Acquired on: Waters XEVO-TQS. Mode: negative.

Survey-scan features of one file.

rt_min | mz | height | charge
2.74 | 197.821 | 2.6e7 | -
2.74 | 197.949 | 2.5e7 | -
2.74 | 197.564 | 2.4e7 | -
2.74 | 197.628 | 2.3e7 | -
2.74 | 197.756 | 2.3e7 | -
2.74 | 197.885 | 2.3e7 | -
2.74 | 195.708 | 2.0e7 | -
2.74 | 197.500 | 1.9e7 | -
2.74 | 195.900 | 1.9e7 | -
2.74 | 197.436 | 1.8e7 | -
2.74 | 195.644 | 1.7e7 | -
2.74 | 197.308 | 1.7e7 | -
2.74 | 195.772 | 1.7e7 | -
2.74 | 196.028 | 1.6e7 | -
2.74 | 199.677 | 1.3e7 | -
2.74 | 199.869 | 1.2e7 | -
2.74 | 199.549 | 9.3e6 | -
2.74 | 198.141 | 9.3e6 | -
2.74 | 195.260 | 7.8e6 | -
2.74 | 283.158 | 6.8e6 | -
2.79 | 197.372 | 1.3e7 | -
2.83 | 255.822 | 1.4e7 | -
2.83 | 257.679 | 1.3e7 | -
2.83 | 257.743 | 1.3e7 | -
2.83 | 257.615 | 1.2e7 | -
2.83 | 255.566 | 1.2e7 | -
2.83 | 255.758 | 1.2e7 | -
2.83 | 257.935 | 1.1e7 | -
2.83 | 257.551 | 1.1e7 | -
2.83 | 255.438 | 1.1e7 | -
2.83 | 257.807 | 1.1e7 | -
2.83 | 257.871 | 9.8e6 | -
2.83 | 257.295 | 9.5e6 | -
2.83 | 255.630 | 9.4e6 | -
2.83 | 178.550 | 9.4e6 | -
2.83 | 257.487 | 9.2e6 | -
2.83 | 256.014 | 8.9e6 | -
2.83 | 255.886 | 8.4e6 | -
2.83 | 256.078 | 8.4e6 | -
2.83 | 257.359 | 8.1e6 | -
2.83 | 257.999 | 7.2e6 | -
2.87 | 178.934 | 1.9e7 | -
2.87 | 179.126 | 1.5e7 | -
2.87 | 179.190 | 1.5e7 | -
2.87 | 178.998 | 1.5e7 | -
2.87 | 255.374 | 1.4e7 | -
2.87 | 178.806 | 1.4e7 | -
2.87 | 178.678 | 1.3e7 | -
2.87 | 255.502 | 1.3e7 | -
2.87 | 179.318 | 1.1e7 | -
2.87 | 255.694 | 1.0e7 | -
2.87 | 255.950 | 8.1e6 | -
2.87 | 257.423 | 7.5e6 | -
2.87 | 140.969 | 6.8e6 | -
2.92 | 178.870 | 1.5e7 | -
2.92 | 179.382 | 7.1e6 | -
2.92 | 151.021 | 6.8e6 | -
3.01 | 179.062 | 1.6e7 | -
3.01 | 59.338 | 8.7e6 | -
3.01 | 140.713 | 6.7e6 | -
3.05 | 178.614 | 1.0e7 | -
3.09 | 61.899 | 6.8e6 | -
3.14 | 178.742 | 1.6e7 | -
3.18 | 179.254 | 1.2e7 | -
3.27 | 62.155 | 6.9e6 | -
3.31 | 216.642 | 1.1e7 | -
3.36 | 217.027 | 1.3e7 | -
3.40 | 216.963 | 1.4e7 | -
3.40 | 217.091 | 1.4e7 | -
3.40 | 216.835 | 1.4e7 | -
3.40 | 217.155 | 1.3e7 | -
3.40 | 216.899 | 1.3e7 | -
3.40 | 216.707 | 1.2e7 | -
3.40 | 216.578 | 9.7e6 | -
3.40 | 217.219 | 9.2e6 | -
3.40 | 217.283 | 8.8e6 | -
3.40 | 62.091 | 8.0e6 | -
3.40 | 216.514 | 7.4e6 | -
3.44 | 216.771 | 1.2e7 | -
3.44 | 61.771 | 7.2e6 | -
3.58 | 164.850 | 9.3e7 | -
3.58 | 164.978 | 9.2e7 | -
3.58 | 164.914 | 8.9e7 | -
3.58 | 165.106 | 8.6e7 | -
3.58 | 165.042 | 8.4e7 | -
3.58 | 164.786 | 8.1e7 | -
3.58 | 164.722 | 7.8e7 | -
3.58 | 165.170 | 7.5e7 | -
3.58 | 164.658 | 6.8e7 | -
3.58 | 165.234 | 6.7e7 | -
3.58 | 164.593 | 6.4e7 | -
3.58 | 164.529 | 5.6e7 | -
3.58 | 165.298 | 4.8e7 | -
3.58 | 164.465 | 4.1e7 | -
3.58 | 120.930 | 4.0e7 | -
3.58 | 121.122 | 3.8e7 | -
3.58 | 120.994 | 3.8e7 | -
3.58 | 121.058 | 3.6e7 | -
3.58 | 120.866 | 3.4e7 | -
3.58 | 120.802 | 3.2e7 | -
3.58 | 121.186 | 3.1e7 | -
3.58 | 120.738 | 3.1e7 | -
3.58 | 165.362 | 3.0e7 | -
3.58 | 120.674 | 2.8e7 | -
3.58 | 121.250 | 2.7e7 | -
3.58 | 120.610 | 2.5e7 | -
3.58 | 121.314 | 2.0e7 | -
3.58 | 120.546 | 2.0e7 | -
3.58 | 165.426 | 1.8e7 | -
3.58 | 164.401 | 1.7e7 | -
3.58 | 120.482 | 1.2e7 | -
3.58 | 166.002 | 1.1e7 | -
3.58 | 166.066 | 9.6e6 | -
3.58 | 165.810 | 8.7e6 | -
3.58 | 165.746 | 8.4e6 | -
3.58 | 450.109 | 7.9e6 | -
3.58 | 165.938 | 7.8e6 | -
3.62 | 254.798 | 7.4e6 | -
3.62 | 450.494 | 6.8e6 | -
3.66 | 254.862 | 8.5e6 | -
3.75 | 450.045 | 6.8e6 | -
3.88 | 61.771 | 7.0e6 | -
3.93 | 61.963 | 7.8e6 | -
4.19 | 140.713 | 9.5e6 | -
4.28 | 156.975 | 4.0e7 | -
4.28 | 156.847 | 4.0e7 | -
4.28 | 157.103 | 3.8e7 | -
4.28 | 156.911 | 3.6e7 | -
4.28 | 156.783 | 3.5e7 | -
4.28 | 157.167 | 3.4e7 | -
4.28 | 156.655 | 3.1e7 | -
4.28 | 156.591 | 2.9e7 | -
4.28 | 157.231 | 2.7e7 | -
4.28 | 450.942 | 1.2e7 | -
4.28 | 450.622 | 1.2e7 | -
4.28 | 450.686 | 1.1e7 | -
4.28 | 450.558 | 1.1e7 | -
4.28 | 450.366 | 1.1e7 | -
4.28 | 450.878 | 1.0e7 | -
4.28 | 450.750 | 1.0e7 | -
4.28 | 450.814 | 9.2e6 | -
4.28 | 450.430 | 9.0e6 | -
4.28 | 451.070 | 8.8e6 | -
4.28 | 451.006 | 8.7e6 | -
4.28 | 140.841 | 8.5e6 | -
4.28 | 140.649 | 6.9e6 | -
4.32 | 140.905 | 1.2e7 | -
4.32 | 141.033 | 9.3e6 | -
4.37 | 216.963 | 1.6e7 | -
4.37 | 216.899 | 1.5e7 | -
4.37 | 217.219 | 1.2e7 | -
4.41 | 217.027 | 2.3e7 | -
4.41 | 217.155 | 1.7e7 | -
4.41 | 216.771 | 1.7e7 | -
4.41 | 216.835 | 1.6e7 | -
4.41 | 216.642 | 1.4e7 | -
4.41 | 216.578 | 1.3e7 | -
4.41 | 217.283 | 1.2e7 | -
4.45 | 216.514 | 9.9e6 | -
4.50 | 216.707 | 2.0e7 | -
4.50 | 217.091 | 1.7e7 | -
4.50 | 216.450 | 7.5e6 | -
4.59 | 62.155 | 8.7e6 | -
4.59 | 61.899 | 7.8e6 | -
4.63 | 211.073 | 9.6e6 | -
4.63 | 61.771 | 8.1e6 | -
4.72 | 211.009 | 8.2e6 | -
4.72 | 62.091 | 8.0e6 | -
4.72 | 210.817 | 7.4e6 | -
4.72 | 210.945 | 7.2e6 | -
4.72 | 62.027 | 7.2e6 | -
4.72 | 61.643 | 6.7e6 | -
4.85 | 140.777 | 1.3e8 | -
4.85 | 304.604 | 1.3e8 | -
4.85 | 304.668 | 1.3e8 | -
4.85 | 140.841 | 1.3e8 | -
4.85 | 304.732 | 1.3e8 | -
4.85 | 140.905 | 1.3e8 | -
4.85 | 140.969 | 1.3e8 | -
4.85 | 304.796 | 1.3e8 | -
4.85 | 141.033 | 1.3e8 | -
4.85 | 141.097 | 1.3e8 | -
4.85 | 304.860 | 1.3e8 | -
4.85 | 141.161 | 1.3e8 | -
4.85 | 304.924 | 1.3e8 | -
4.85 | 304.988 | 1.3e8 | -
4.85 | 305.052 | 1.3e8 | -
4.85 | 305.116 | 1.3e8 | -
4.85 | 141.225 | 1.3e8 | -
4.85 | 305.180 | 1.3e8 | -
4.85 | 304.540 | 1.3e8 | -
4.85 | 140.713 | 1.3e8 | -
4.85 | 469.313 | 1.3e8 | -
4.85 | 469.249 | 1.3e8 | -
4.85 | 469.185 | 1.3e8 | -
4.85 | 469.121 | 1.3e8 | -
4.85 | 469.057 | 1.3e8 | -
4.85 | 468.993 | 1.3e8 | -
4.85 | 468.929 | 1.3e8 | -
4.85 | 468.865 | 1.3e8 | -
4.85 | 468.801 | 1.3e8 | -
4.85 | 468.673 | 1.3e8 | -
4.85 | 468.609 | 1.3e8 | -
4.85 | 468.481 | 1.3e8 | -
4.85 | 468.417 | 1.3e8 | -
4.85 | 468.353 | 1.3e8 | -
4.85 | 140.649 | 1.3e8 | -
4.85 | 468.545 | 1.3e8 | -
4.85 | 386.352 | 1.3e8 | -
4.85 | 386.416 | 1.3e8 | -
4.85 | 386.480 | 1.3e8 | -
4.85 | 386.544 | 1.3e8 | -
4.85 | 386.608 | 1.3e8 | -
4.85 | 386.672 | 1.3e8 | -
4.85 | 386.736 | 1.3e8 | -
4.85 | 386.864 | 1.3e8 | -
4.85 | 386.928 | 1.3e8 | -
4.85 | 386.992 | 1.3e8 | -
4.85 | 387.056 | 1.3e8 | -
4.85 | 387.120 | 1.3e8 | -
4.85 | 387.184 | 1.3e8 | -
4.85 | 387.248 | 1.3e8 | -
4.85 | 387.312 | 1.3e8 | -
4.85 | 550.352 | 1.3e8 | -
4.85 | 551.312 | 1.3e8 | -
4.85 | 140.585 | 1.3e8 | -
4.85 | 141.289 | 1.3e8 | -
4.85 | 387.376 | 1.3e8 | -
4.85 | 305.244 | 1.3e8 | -
4.85 | 304.476 | 1.3e8 | -
4.85 | 796.847 | 1.3e8 | -
4.85 | 796.719 | 1.3e8 | -
4.85 | 550.287 | 1.3e8 | -
4.85 | 468.289 | 1.3e8 | -
4.85 | 796.911 | 1.2e8 | -
4.85 | 305.308 | 1.2e8 | -
4.85 | 551.376 | 1.2e8 | -
4.85 | 469.377 | 1.2e8 | -
4.85 | 140.521 | 1.2e8 | -
4.85 | 304.412 | 1.1e8 | -
4.85 | 633.372 | 1.0e8 | -
4.85 | 387.440 | 9.8e7 | -
4.85 | 796.335 | 9.3e7 | -
4.85 | 551.440 | 9.2e7 | -
4.85 | 797.103 | 9.1e7 | -
4.85 | 796.271 | 8.3e7 | -
4.85 | 469.441 | 8.1e7 | -
4.85 | 140.457 | 7.8e7 | -
4.85 | 141.353 | 7.7e7 | -
4.85 | 632.220 | 7.5e7 | -
4.85 | 715.430 | 7.4e7 | -
4.85 | 305.372 | 7.4e7 | -
4.85 | 469.505 | 7.1e7 | -
4.85 | 387.504 | 7.1e7 | -
4.85 | 551.568 | 6.6e7 | -
4.85 | 386.288 | 6.6e7 | -
4.85 | 551.696 | 6.4e7 | -
4.85 | 633.500 | 6.4e7 | -
4.85 | 551.632 | 6.3e7 | -
4.85 | 387.568 | 6.3e7 | -
4.85 | 551.824 | 6.1e7 | -
4.85 | 633.564 | 5.9e7 | -
4.85 | 222.916 | 5.8e7 | -
4.85 | 551.760 | 5.7e7 | -
4.85 | 469.569 | 5.4e7 | -
4.85 | 223.044 | 5.2e7 | -
4.85 | 633.628 | 5.2e7 | -
4.85 | 470.081 | 5.1e7 | -
4.85 | 387.888 | 5.1e7 | -
4.85 | 633.756 | 5.0e7 | -
4.85 | 387.696 | 5.0e7 | -
4.85 | 469.953 | 5.0e7 | -
4.85 | 469.633 | 4.7e7 | -
4.85 | 387.824 | 4.7e7 | -
4.85 | 222.980 | 4.6e7 | -
4.85 | 222.788 | 4.5e7 | -
4.85 | 222.852 | 4.5e7 | -
4.85 | 305.436 | 4.5e7 | -
4.85 | 223.108 | 4.5e7 | -
4.85 | 388.016 | 4.3e7 | -
4.85 | 387.952 | 4.2e7 | -
4.85 | 387.760 | 4.2e7 | -
4.85 | 388.144 | 4.1e7 | -
4.85 | 223.237 | 4.0e7 | -
4.85 | 222.660 | 4.0e7 | -
4.85 | 223.172 | 4.0e7 | -
4.85 | 140.393 | 3.9e7 | -
4.85 | 388.208 | 3.9e7 | -
4.85 | 222.724 | 3.7e7 | -
4.85 | 141.417 | 3.6e7 | -
4.85 | 470.209 | 3.5e7 | -
4.85 | 223.301 | 3.4e7 | -
4.85 | 222.596 | 3.2e7 | -
4.85 | 222.532 | 3.1e7 | -
4.85 | 470.273 | 3.1e7 | -
4.85 | 305.500 | 2.9e7 | -
4.85 | 305.820 | 2.3e7 | -
4.85 | 222.468 | 2.1e7 | -
4.85 | 305.948 | 2.0e7 | -
4.85 | 305.884 | 1.7e7 | -
4.85 | 223.365 | 1.6e7 | -
4.85 | 306.012 | 1.6e7 | -
4.85 | 306.204 | 1.4e7 | -
4.85 | 222.404 | 1.3e7 | -
4.85 | 141.994 | 1.2e7 | -
4.85 | 142.122 | 1.2e7 | -
4.85 | 141.866 | 1.1e7 | -
4.85 | 141.738 | 1.1e7 | -
4.85 | 223.429 | 1.0e7 | -
4.85 | 141.930 | 1.0e7 | -
4.85 | 142.058 | 1.0e7 | -
4.85 | 141.610 | 9.2e6 | -
4.85 | 142.250 | 9.1e6 | -
4.85 | 141.674 | 9.0e6 | -
4.85 | 306.396 | 7.5e6 | -
4.89 | 714.598 | 1.3e8 | -
4.89 | 714.662 | 1.3e8 | -
4.89 | 714.406 | 1.3e8 | -
4.89 | 714.726 | 1.3e8 | -
4.89 | 714.790 | 1.3e8 | -
4.89 | 468.737 | 1.3e8 | -
4.89 | 714.534 | 1.3e8 | -
4.89 | 714.470 | 1.3e8 | -
4.89 | 714.854 | 1.3e8 | -
4.89 | 632.668 | 1.3e8 | -
4.89 | 632.732 | 1.3e8 | -
4.89 | 386.800 | 1.3e8 | -
4.89 | 715.046 | 1.3e8 | -
4.89 | 632.796 | 1.3e8 | -
4.89 | 632.860 | 1.3e8 | -
4.89 | 632.924 | 1.3e8 | -
4.89 | 632.988 | 1.3e8 | -
4.89 | 633.052 | 1.3e8 | -
4.89 | 633.116 | 1.3e8 | -
4.89 | 633.180 | 1.3e8 | -
4.89 | 715.110 | 1.3e8 | -
4.89 | 632.604 | 1.3e8 | -
4.89 | 550.416 | 1.3e8 | -
4.89 | 550.480 | 1.3e8 | -
4.89 | 550.544 | 1.3e8 | -
4.89 | 550.608 | 1.3e8 | -
4.89 | 550.672 | 1.3e8 | -
4.89 | 550.736 | 1.3e8 | -
4.89 | 550.800 | 1.3e8 | -
4.89 | 550.864 | 1.3e8 | -
4.89 | 550.928 | 1.3e8 | -
4.89 | 550.992 | 1.3e8 | -
4.89 | 551.056 | 1.3e8 | -
4.89 | 551.120 | 1.3e8 | -
4.89 | 551.184 | 1.3e8 | -
4.89 | 551.248 | 1.3e8 | -
4.89 | 632.476 | 1.3e8 | -
4.89 | 632.412 | 1.3e8 | -
4.89 | 632.348 | 1.3e8 | -
4.89 | 714.982 | 1.3e8 | -
4.89 | 632.540 | 1.3e8 | -
4.89 | 714.918 | 1.3e8 | -
4.89 | 633.244 | 1.3e8 | -
4.89 | 715.238 | 1.3e8 | -
4.89 | 714.278 | 1.2e8 | -
4.89 | 633.308 | 1.2e8 | -
4.89 | 632.284 | 1.2e8 | -
4.89 | 715.302 | 1.1e8 | -
4.89 | 796.463 | 1.1e8 | -
4.89 | 714.214 | 8.6e7 | -
4.89 | 633.436 | 6.6e7 | -
4.89 | 633.692 | 5.7e7 | -
4.89 | 633.884 | 4.7e7 | -
4.89 | 304.348 | 4.5e7 | -
4.89 | 634.012 | 4.4e7 | -
4.89 | 632.156 | 3.2e7 | -
4.89 | 141.802 | 1.3e7 | -
4.89 | 738.729 | 1.0e7 | -
4.89 | 738.857 | 9.1e6 | -
4.89 | 142.186 | 9.1e6 | -
4.89 | 738.793 | 8.6e6 | -
4.89 | 141.545 | 7.9e6 | -
4.89 | 738.921 | 7.7e6 | -
4.89 | 656.735 | 7.7e6 | -
4.89 | 820.913 | 7.6e6 | -
4.89 | 738.473 | 7.1e6 | -
4.89 | 574.867 | 7.1e6 | -
4.89 | 574.739 | 6.9e6 | -
4.89 | 656.799 | 6.7e6 | -
4.94 | 738.601 | 1.1e7 | -
4.94 | 738.665 | 1.0e7 | -
5.03 | 179.062 | 1.1e7 | -
5.03 | 179.126 | 8.8e6 | -
5.03 | 178.614 | 7.1e6 | -
5.11 | 178.678 | 6.8e6 | -
5.55 | 165.298 | 9.1e6 | -
5.60 | 120.866 | 6.6e6 | -
5.68 | 164.978 | 1.5e7 | -
5.68 | 120.930 | 7.2e6 | -
5.68 | 61.899 | 6.9e6 | -
5.73 | 164.914 | 1.5e7 | -
5.73 | 164.786 | 1.5e7 | -
5.73 | 165.042 | 1.4e7 | -
5.73 | 165.106 | 1.4e7 | -
5.73 | 164.850 | 1.3e7 | -
